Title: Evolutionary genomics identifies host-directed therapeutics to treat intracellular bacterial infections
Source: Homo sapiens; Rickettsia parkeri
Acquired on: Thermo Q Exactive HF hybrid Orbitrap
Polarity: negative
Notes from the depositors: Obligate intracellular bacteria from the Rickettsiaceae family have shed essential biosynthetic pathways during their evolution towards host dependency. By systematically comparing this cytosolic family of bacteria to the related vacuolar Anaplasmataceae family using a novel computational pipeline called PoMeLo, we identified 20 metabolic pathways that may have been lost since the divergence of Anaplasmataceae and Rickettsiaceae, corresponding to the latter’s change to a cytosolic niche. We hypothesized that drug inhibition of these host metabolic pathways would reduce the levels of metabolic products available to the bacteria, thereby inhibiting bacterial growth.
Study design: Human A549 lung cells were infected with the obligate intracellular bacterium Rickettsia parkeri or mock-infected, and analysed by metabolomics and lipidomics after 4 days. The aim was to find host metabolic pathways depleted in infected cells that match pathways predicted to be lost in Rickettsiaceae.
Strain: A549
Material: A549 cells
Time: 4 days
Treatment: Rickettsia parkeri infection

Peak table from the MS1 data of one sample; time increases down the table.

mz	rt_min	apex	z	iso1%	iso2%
830.3402	4.10	2.7e5	-	-	-
411.3479	4.10	2.5e5	-	-	-
858.5366	4.11	1.2e6	-	-	-
1152.2064	4.11	4.4e5	-	-	-
333.2799	4.11	2.0e5	-	-	-
734.4987	4.12	1.1e6	-	-	-
301.7925	4.12	8.1e5	-	-	-
1492.0115	4.12	4.1e5	1	88	-
1143.6482	4.12	3.8e5	1	66	-
834.3038	4.12	2.4e5	-	-	-
808.5686	4.12	2.0e5	-	-	-
782.5354	4.12	9.6e5	1	37	-
719.5347	4.12	9.0e5	1	36	-
617.4194	4.12	7.2e5	-	-	-
705.5205	4.12	5.8e5	1	40	-
634.3453	4.12	3.6e5	-	-	-
550.3884	4.12	3.3e5	-	-	-
559.3472	4.12	2.2e5	-	-	-
837.2795	4.12	1.9e5	-	-	-
730.5027	4.12	1.8e5	-	-	-
807.5208	4.13	1.5e6	1	45	15
732.5195	4.13	3.4e5	-	-	-
301.7889	4.14	9.7e5	-	-	-
413.3422	4.14	5.0e5	1	43	-
356.1714	4.14	1.9e5	-	-	-
756.4831	4.15	1.3e6	1	47	-
626.5117	4.15	1.1e6	1	41	-
778.5146	4.15	7.8e5	1	46	29
754.5035	4.15	3.9e5	-	-	-
618.4231	4.15	3.2e5	-	-	-
1592.0409	4.15	2.3e5	1	93	-
978.5963	4.16	3.0e5	1	87	-
813.4916	4.16	2.7e5	-	-	-
826.2585	4.16	2.1e5	-	-	-
830.4811	4.16	1.9e5	-	-	-
367.2438	4.17	3.2e5	-	-	-
738.5096	4.17	2.4e5	-	-	-
675.3904	4.18	7.2e5	-	-	-
827.5061	4.18	6.5e5	1	61	-
784.5212	4.18	5.3e5	-	-	-
1054.2301	4.18	3.5e5	-	-	-
555.4019	4.18	3.4e5	-	-	-
940.5691	4.18	1.6e6	1	58	21
820.5723	4.18	1.5e6	1	38	11
717.2482	4.18	5.5e5	1	35	-
726.2654	4.18	5.4e5	1	28	-
913.5097	4.18	4.2e5	1	67	-
824.5449	4.18	2.9e5	-	-	-
714.2738	4.18	2.8e5	-	-	-
673.4817	4.18	2.1e5	-	-	-
777.5782	4.19	2.5e5	-	-	-
339.3172	4.19	2.4e5	-	-	-
761.5176	4.20	1.3e6	-	-	-
736.5018	4.20	2.1e5	-	-	-
763.5614	4.20	2.0e5	-	-	-
1356.7994	4.21	5.9e5	1	82	35
823.5425	4.21	5.9e5	-	-	-
867.5405	4.21	5.4e5	1	63	-
701.2544	4.21	2.9e5	-	-	-
643.4353	4.21	1.3e6	1	43	-
706.4671	4.21	8.8e5	1	31	-
698.2783	4.21	4.9e5	-	-	-
684.2635	4.21	4.5e5	-	-	-
721.4864	4.21	3.2e5	-	-	-
806.4988	4.22	1.5e6	-	-	-
734.4998	4.22	1.2e6	-	-	-
762.5195	4.22	3.2e5	-	-	-
758.5357	4.22	3.2e5	-	-	-
485.3640	4.22	2.2e5	-	-	-
256.0830	4.22	2.1e5	-	-	-
636.2424	4.22	2.1e5	-	-	-
778.5804	4.22	2.1e5	-	-	-
692.4876	4.23	2.7e5	-	-	-
740.3263	4.23	4.8e5	-	-	-
693.4504	4.23	1.8e5	-	-	-
783.5199	4.24	8.1e5	-	-	-
757.3160	4.24	4.1e5	-	-	-
754.3411	4.24	3.3e5	-	-	-
745.5474	4.24	2.2e5	-	-	-
853.5221	4.25	6.3e5	1	45	-
871.4448	4.25	2.8e5	-	-	-
418.3256	4.25	2.4e5	-	-	-
1153.7221	4.26	6.0e5	1	59	36
889.5080	4.26	3.2e5	-	-	-
1580.0257	4.26	2.6e5	-	-	-
903.5628	4.26	2.6e5	-	-	-
295.2276	4.26	2.4e5	-	-	-
1518.0274	4.26	2.2e5	1	91	-
658.4465	4.26	2.1e5	-	-	-
927.5380	4.26	5.2e5	1	57	-
508.3719	4.26	2.0e5	-	-	-
775.5312	4.26	2.0e5	-	-	-
738.3085	4.26	2.0e5	-	-	-
505.3972	4.26	1.8e5	-	-	-
1570.0484	4.27	2.9e5	-	-	-
505.3532	4.27	2.0e5	-	-	-
1544.0414	4.28	5.9e5	1	90	49
872.4480	4.28	2.2e5	-	-	-
773.3102	4.28	2.0e5	1	72	-
754.4648	4.29	8.6e5	1	52	-
1567.0064	4.29	5.0e5	1	118	70
411.3841	4.29	2.6e5	-	-	-
830.3404	4.29	2.5e5	-	-	-
810.5348	4.29	5.5e5	-	-	-
756.3196	4.29	3.2e5	-	-	-
770.3361	4.29	2.8e5	-	-	-
301.7951	4.30	9.1e5	-	-	-
939.5233	4.30	7.6e5	1	45	-
915.5232	4.30	6.3e5	1	67	-
1591.0035	4.30	5.5e5	1	74	-
693.4699	4.31	6.7e5	1	53	-
353.2001	4.31	3.1e5	-	-	-
901.5056	4.31	2.1e5	-	-	-
871.5507	4.32	1.4e6	1	73	18
736.3304	4.32	7.1e5	1	35	-
652.4566	4.32	3.3e5	-	-	-
450.3149	4.32	1.1e6	-	-	-
646.3028	4.32	7.1e5	-	-	-
666.4725	4.32	4.4e5	-	-	-
1593.0185	4.32	3.1e5	-	-	-
712.2938	4.32	2.5e5	-	-	-
508.3744	4.32	2.4e5	-	-	-
678.4720	4.33	6.6e5	1	31	-
223.0279	4.33	6.4e5	-	-	-
1594.0472	4.33	5.7e5	-	-	-
803.1976	4.33	3.7e5	1	62	55
775.5619	4.33	3.1e5	-	-	-
359.1533	4.33	1.8e5	-	-	-
692.4879	4.34	8.1e5	-	-	-
239.0593	4.34	5.5e5	-	-	-
776.5655	4.34	2.9e5	-	-	-
310.2022	4.34	2.6e5	-	-	-
966.5405	4.34	5.6e5	-	-	-
493.3599	4.34	4.9e5	-	-	-
220.8913	4.34	4.4e5	-	-	-
728.2894	4.34	3.2e5	-	-	-
451.3096	4.34	2.8e5	-	-	-
673.4182	4.34	2.7e5	-	-	-
505.3532	4.34	2.5e5	-	-	-
921.4615	4.34	2.1e5	-	-	-
781.4834	4.34	1.9e5	-	-	-
742.3048	4.35	5.2e5	-	-	-
546.3838	4.35	5.1e5	-	-	-
1595.0537	4.35	4.0e5	1	97	45
1555.0166	4.35	3.1e5	-	-	-
1491.9932	4.36	3.9e5	-	-	-
1542.0220	4.36	3.2e5	1	98	-
679.5518	4.36	3.2e5	-	-	-
965.5384	4.37	7.4e5	-	-	-
221.1417	4.37	2.8e5	-	-	-
1465.9735	4.37	2.7e5	1	123	-
220.8844	4.37	6.1e5	-	-	-
298.1298	4.37	4.8e5	-	-	-
1051.2558	4.37	3.7e5	-	-	-
221.1355	4.37	3.4e5	-	-	-
338.1973	4.37	3.2e5	-	-	-
1519.0175	4.37	2.8e5	-	-	-
672.4163	4.38	3.2e5	-	-	-
808.5725	4.38	3.1e5	-	-	-
756.3031	4.38	2.5e5	-	-	-
895.5357	4.39	3.5e5	1	53	-
1558.0661	4.40	6.9e5	1	82	-
681.5674	4.40	2.1e5	-	-	-
1508.0527	4.40	4.0e5	1	79	-
1518.0149	4.40	3.5e5	-	-	-
1407.0170	4.40	3.3e5	-	-	-
794.5572	4.40	2.2e5	-	-	-
748.5114	4.41	7.1e5	-	-	-
800.5437	4.41	6.6e5	1	63	47
277.2172	4.41	2.9e5	-	-	-
590.4199	4.42	8.6e5	1	43	-
1492.0076	4.42	3.5e5	-	-	-
316.1039	4.42	2.7e5	-	-	-
769.5040	4.43	1.2e6	1	65	-
1433.0339	4.43	6.7e5	1	91	66
867.5400	4.43	6.5e5	1	81	-
1409.0918	4.43	4.0e5	-	-	-
815.5545	4.43	3.9e5	-	-	-
1534.0649	4.43	3.6e5	-	-	-
675.3902	4.43	3.1e5	-	-	-
669.4509	4.43	2.9e5	-	-	-
732.4449	4.43	2.5e5	-	-	-
463.3092	4.43	2.3e5	-	-	-
863.5508	4.43	2.0e5	-	-	-
785.5353	4.43	1.2e6	-	-	-
817.5244	4.43	3.1e5	-	-	-
732.5209	4.43	2.8e5	-	-	-
762.5133	4.43	2.7e5	-	-	-
1594.0334	4.43	2.6e5	-	-	-
584.2991	4.44	6.9e5	-	-	-
836.5452	4.44	6.8e5	-	-	-
1493.0043	4.44	3.4e5	-	-	-
590.2559	4.45	7.5e5	-	-	-
394.2627	4.45	3.2e5	-	-	-
389.3426	4.46	9.4e5	1	35	-
780.4804	4.46	6.7e5	1	45	-
325.3111	4.46	3.2e5	-	-	-
941.5393	4.46	2.9e5	-	-	-
596.3802	4.46	2.5e5	-	-	-
612.3942	4.46	2.0e5	-	-	-
684.4617	4.46	4.3e5	1	59	-
681.5671	4.46	2.2e5	-	-	-
735.4822	4.47	4.7e5	-	-	-
834.5877	4.47	4.1e5	-	-	-
425.3637	4.47	3.6e5	-	-	-
256.0829	4.47	2.2e5	-	-	-
849.6040	4.47	2.0e5	-	-	-
828.5642	4.48	1.3e6	1	43	-
830.3410	4.48	4.4e5	-	-	-
893.5560	4.48	3.1e5	-	-	-
837.5495	4.48	2.6e5	-	-	-
509.3518	4.48	2.2e5	-	-	-
820.5212	4.48	2.0e5	-	-	-
862.6189	4.48	6.4e5	1	65	-
351.3267	4.48	6.1e5	-	-	-
653.5366	4.48	3.8e5	-	-	-
625.5051	4.48	2.5e5	-	-	-
820.5717	4.48	2.5e5	-	-	-
848.6011	4.49	3.2e5	-	-	-
287.9941	4.49	2.5e5	-	-	-
658.4008	4.49	1.9e5	-	-	-
418.3255	4.50	1.9e5	-	-	-
1437.0678	4.51	5.1e5	1	73	-
827.5559	4.51	3.6e5	-	-	-
809.5187	4.51	1.5e6	-	-	-
685.5273	4.51	1.5e6	1	48	-
662.4771	4.51	6.7e5	1	43	-
409.3112	4.51	6.6e5	-	-	-
1496.0408	4.51	3.7e5	1	68	-
338.1974	4.51	3.0e5	-	-	-
1584.0825	4.51	2.2e5	-	-	-
808.5735	4.51	2.1e5	-	-	-
804.5035	4.51	2.0e5	-	-	-
742.5523	4.52	1.7e6	1	43	15
619.4349	4.52	6.4e5	1	46	-
753.5429	4.52	5.4e5	1	34	-
1460.1254	4.52	3.2e5	1	84	-
1459.0520	4.52	3.2e5	-	-	-
726.3094	4.52	3.1e5	-	-	-
758.5390	4.52	2.6e5	-	-	-
508.3761	4.52	2.6e5	-	-	-
233.1542	4.52	2.5e5	-	-	-
297.1528	4.52	2.4e5	-	-	-
465.3257	4.53	5.1e5	-	-	-
766.5041	4.53	4.5e5	1	55	-
677.4771	4.53	3.6e5	-	-	-
1448.0675	4.53	3.1e5	-	-	-
1535.0707	4.53	2.2e5	-	-	-
808.5630	4.53	2.1e5	-	-	-
841.5700	4.54	2.8e5	1	68	-
242.1758	4.54	2.3e5	-	-	-
1522.0582	4.54	6.1e5	1	104	48
446.3763	4.54	4.4e5	-	-	-
1560.0809	4.54	3.9e5	-	-	-
1474.0863	4.54	2.4e5	-	-	-
941.5384	4.54	2.1e5	-	-	-
1572.0743	4.55	2.7e5	-	-	-
534.3025	4.56	9.4e5	1	38	-
873.4604	4.56	3.4e5	-	-	-
728.2897	4.56	2.0e5	-	-	-
742.3059	4.56	2.0e5	-	-	-
856.5402	4.56	2.0e5	-	-	-
1548.0745	4.57	1.5e6	1	101	55
935.5672	4.57	2.6e5	-	-	-
716.4878	4.57	2.1e5	-	-	-
863.5636	4.57	4.7e5	-	-	-
367.3581	4.57	2.9e5	-	-	-
646.4543	4.58	9.0e5	-	-	-
507.4781	4.58	4.0e5	1	46	-
1551.0836	4.58	3.1e5	-	-	-
499.3799	4.58	3.0e5	-	-	-
280.2362	4.58	2.6e5	-	-	-
310.2023	4.58	1.9e5	-	-	-
377.3422	4.58	1.9e5	-	-	-
765.5044	4.58	1.8e5	-	-	-
301.7961	4.59	8.5e5	-	-	-
746.5176	4.59	8.4e5	-	-	-
688.4911	4.59	9.4e5	1	40	-
679.4931	4.59	7.3e5	-	-	-
1466.0453	4.59	6.4e5	1	98	44
1477.0458	4.59	6.1e5	1	100	-
674.5138	4.59	6.1e5	1	43	-
1452.0296	4.59	4.8e5	1	69	-
830.5176	4.59	4.7e5	-	-	-
773.1436	4.59	3.0e5	3	164	-
679.5524	4.59	2.9e5	-	-	-
1573.0756	4.59	2.6e5	1	120	-
1180.7401	4.59	2.1e5	-	-	-
793.5248	4.60	3.5e5	-	-	-
415.3583	4.60	2.6e5	-	-	-
509.3516	4.60	1.9e5	-	-	-
873.5678	4.61	6.1e5	-	-	-
768.5192	4.61	2.8e5	-	-	-
680.4953	4.62	4.1e5	-	-	-
1179.7379	4.62	2.8e5	-	-	-
695.4663	4.62	2.6e5	-	-	-
967.5559	4.62	1.8e5	-	-	-
897.5508	4.63	1.5e6	1	58	-
735.5671	4.63	1.1e6	1	42	-
721.5512	4.63	6.9e5	1	53	-
654.2524	4.63	4.2e5	-	-	-
1515.0835	4.63	3.7e5	1	121	53
417.3373	4.63	4.0e5	-	-	-
295.2276	4.63	2.6e5	-	-	-
819.5409	4.64	1.2e6	1	58	-
671.4668	4.64	1.2e6	1	49	-
739.5422	4.64	6.5e5	-	-	-
309.1729	4.64	2.4e5	-	-	-
365.3422	4.64	2.3e5	-	-	-
685.5272	4.64	2.0e5	-	-	-
899.5586	4.65	3.5e5	-	-	-
465.3319	4.65	3.0e5	-	-	-
250.1446	4.65	2.0e5	-	-	-
301.7880	4.65	1.1e6	-	-	-
700.5295	4.65	5.1e5	1	60	-
941.5388	4.65	3.6e5	-	-	-
1492.0588	4.66	8.1e5	1	77	37
1563.0481	4.66	7.8e5	1	111	-
1479.0501	4.66	4.1e5	-	-	-
731.4884	4.66	3.6e5	-	-	-
859.9859	4.66	2.6e5	-	-	-
287.9942	4.66	2.1e5	-	-	-
765.5383	4.67	7.8e5	-	-	-
761.5346	4.67	5.9e5	-	-	-
233.1543	4.67	3.0e5	-	-	-
1504.0639	4.67	2.8e5	-	-	-
283.2558	4.67	2.8e5	-	-	-
746.5177	4.68	8.8e5	-	-	-
654.5405	4.68	1.9e5	-	-	-
1589.0619	4.69	1.1e6	1	89	59
681.5670	4.69	2.6e5	-	-	-
566.4790	4.70	5.2e5	1	34	-
333.2796	4.70	2.4e5	-	-	-
552.4635	4.71	7.0e5	-	-	-
711.4811	4.71	3.7e5	-	-	-
744.5194	4.71	2.8e5	-	-	-
760.4933	4.71	7.3e5	1	48	-
854.2909	4.71	5.7e5	-	-	-
886.0361	4.71	3.4e5	-	-	-
730.5511	4.72	5.8e5	1	44	-
484.3054	4.72	5.7e5	-	-	-
673.5280	4.72	4.0e5	-	-	-
734.4996	4.73	7.6e5	1	66	-
967.5543	4.73	4.1e5	-	-	-
885.0916	4.73	2.1e5	-	-	-
439.3792	4.73	2.1e5	-	-	-
660.4618	4.74	1.2e6	1	54	-
742.3052	4.74	8.8e5	-	-	-
728.2886	4.74	5.9e5	1	36	-
785.3489	4.74	2.7e5	-	-	-
799.5950	4.74	2.6e5	-	-	-
338.1973	4.74	2.6e5	-	-	-
714.5070	4.75	8.9e5	1	46	-
1565.0650	4.75	6.1e5	1	85	-
1504.0586	4.75	5.4e5	1	101	-
416.3095	4.75	3.8e5	-	-	-
672.4163	4.75	3.1e5	-	-	-
769.3598	4.75	2.8e5	-	-	-
241.2169	4.75	2.4e5	-	-	-
269.2121	4.75	2.0e5	-	-	-
1518.0732	4.76	8.7e5	1	87	44
811.5346	4.76	6.7e5	-	-	-
697.4816	4.76	2.5e5	-	-	-
297.1527	4.76	2.0e5	-	-	-
1591.0793	4.77	3.7e5	1	93	-
712.2943	4.77	8.0e5	1	39	-
710.4774	4.77	6.4e5	-	-	-
768.3570	4.77	6.4e5	-	-	-
766.3405	4.77	6.1e5	-	-	-
664.2729	4.77	5.4e5	-	-	-
780.3565	4.77	3.9e5	-	-	-
765.3568	4.77	2.7e5	-	-	-
1490.0428	4.78	1.0e6	1	78	55
726.3100	4.78	8.1e5	-	-	-
782.3726	4.78	6.1e5	1	56	-
787.5503	4.79	8.5e5	-	-	-
865.5635	4.79	3.4e5	-	-	-
1522.0320	4.80	7.1e5	-	-	-
886.4532	4.80	6.4e5	-	-	-
736.5155	4.80	5.3e5	-	-	-
658.4004	4.80	2.4e5	-	-	-
221.3883	4.81	1.7e6	-	-	-
221.3954	4.81	1.4e6	2	21	-
301.7961	4.81	9.7e5	-	-	-
221.6461	4.81	7.0e5	-	-	-
878.2160	4.81	3.8e5	1	55	-
673.4797	4.81	3.2e5	-	-	-
505.3973	4.81	3.2e5	-	-	-
751.5315	4.81	2.8e5	-	-	-
221.6392	4.83	9.6e5	-	-	-
721.5036	4.83	1.0e6	1	36	-
761.5817	4.83	7.0e5	1	44	-
798.3680	4.83	4.3e5	-	-	-
862.5052	4.83	3.4e5	-	-	-
223.0278	4.84	8.2e5	-	-	-
877.2174	4.84	4.0e5	-	-	-
313.0783	4.84	2.7e5	-	-	-
681.5670	4.84	2.5e5	-	-	-
411.3476	4.84	2.4e5	-	-	-
310.2024	4.84	2.3e5	-	-	-
